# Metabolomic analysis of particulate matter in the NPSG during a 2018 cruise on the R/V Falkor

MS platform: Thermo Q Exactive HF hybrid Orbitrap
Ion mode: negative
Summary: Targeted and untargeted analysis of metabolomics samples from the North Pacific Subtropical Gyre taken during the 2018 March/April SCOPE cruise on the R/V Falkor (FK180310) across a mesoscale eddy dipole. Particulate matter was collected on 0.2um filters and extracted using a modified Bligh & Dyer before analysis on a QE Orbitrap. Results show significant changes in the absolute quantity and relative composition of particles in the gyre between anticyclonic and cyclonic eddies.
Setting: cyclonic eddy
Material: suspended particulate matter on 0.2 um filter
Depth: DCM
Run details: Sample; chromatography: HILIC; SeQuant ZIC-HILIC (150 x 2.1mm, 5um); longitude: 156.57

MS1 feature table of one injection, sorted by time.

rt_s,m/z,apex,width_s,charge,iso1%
474,178.815,5.7e5,20,-,-
474,180.812,3.1e5,13,-,-
474,61.002,2.6e5,6,-,-
474,255.736,1.3e5,7,-,-
474,117.003,9.5e4,7,-,-
475,215.781,1.5e5,22,-,-
475,60.974,1.4e5,10,-,-
475,112.985,9.9e4,5,-,-
475,567.233,9.3e4,10,-,-
475,391.198,8.9e4,5,-,-
476,169.086,1.1e5,11,-,-
477,134.894,1.4e5,26,-,-
477,61.004,1.3e5,6,-,-
477,125.035,1.2e5,15,-,-
477,111.019,1.1e5,18,-,-
478,61.017,2.6e5,9,-,-
478,374.869,1.5e5,25,-,-
478,99.019,1.3e5,7,-,-
478,216.781,9.1e4,6,-,-
478,96.008,8.4e4,8,-,-
478,152.970,8.0e4,7,-,-
479,213.784,2.3e5,11,-,-
479,218.896,1.3e5,13,-,-
479,330.862,1.2e5,21,-,-
479,227.331,1.1e5,22,-,-
479,206.075,8.7e4,15,-,-
480,60.974,1.0e5,8,-,-
480,166.927,9.0e4,10,-,-
480,92.024,3.4e5,8,-,-
480,68.013,2.3e5,7,-,-
480,122.035,2.2e5,11,-,-
480,108.019,1.6e5,7,-,-
480,265.738,1.1e5,18,-,-
481,93.008,1.5e5,10,-,-
481,172.062,1.1e5,5,-,-
481,111.044,1.0e5,33,-,-
481,96.953,8.8e4,13,-,-
481,201.858,8.0e4,15,-,-
482,221.787,1.6e5,17,-,-
482,317.161,9.1e4,37,-,-
482,214.783,9.0e4,8,-,-
482,107.037,7.5e4,7,-,-
483,332.860,1.4e5,12,-,-
484,60.869,3.8e5,7,-,-
484,135.970,1.9e5,35,-,-
484,154.875,1.2e5,28,-,-
484,60.974,1.1e5,10,-,-
484,61.010,1.1e5,8,-,-
484,321.156,8.0e4,9,-,-
485,193.071,2.4e5,14,-,-
485,217.792,1.3e5,18,-,-
485,235.119,8.7e4,8,-,-
486,162.838,5.5e5,5,-,-
486,376.867,1.4e5,16,-,-
487,150.950,2.2e5,36,-,-
487,149.046,1.3e5,15,-,-
487,140.872,1.2e5,4,-,-
487,348.869,8.0e4,16,-,-
488,286.912,1.6e5,42,-,-
488,93.008,1.6e5,11,-,-
488,152.947,1.3e5,36,-,-
488,90.009,1.2e5,20,-,-
488,172.062,1.1e5,26,-,-
488,95.957,1.0e5,38,-,-
488,356.859,7.8e4,14,-,-
489,222.784,3.7e5,19,-,-
489,173.842,3.2e5,21,-,-
489,219.790,2.1e5,22,-,-
489,358.856,9.7e4,25,-,-
490,178.833,4.7e5,21,-,-
490,175.839,3.9e5,26,-,-
490,167.836,2.8e5,36,-,-
490,156.873,1.7e5,31,-,-
490,314.710,1.4e5,5,-,-
490,229.048,1.3e5,11,-,-
490,158.007,8.0e4,9,-,-
490,169.833,3.4e5,25,-,-
490,171.831,1.5e5,28,-,-
490,146.071,1.3e5,22,-,-
491,136.877,4.2e5,17,-,-
491,138.874,4.1e5,22,-,-
491,136.862,3.4e5,52,-,-
491,60.974,1.0e5,15,-,-
491,293.176,8.7e4,18,-,-
491,347.171,8.6e4,9,-,-
492,118.040,2.5e5,12,-,-
493,61.027,1.4e5,6,-,-
493,96.008,1.1e5,26,-,-
493,250.796,8.3e4,11,-,-
493,157.086,8.1e4,25,-,-
493,166.927,7.3e4,11,-,-
494,92.024,4.9e5,5,-,-
494,208.934,4.7e5,38,-,-
494,131.035,4.1e5,5,-,-
494,133.051,3.2e5,4,-,-
494,150.066,2.2e5,7,-,-
494,125.035,2.1e5,5,-,-
494,198.078,1.5e5,13,-,-
494,111.055,1.3e5,15,-,-
494,137.035,1.3e5,20,-,-
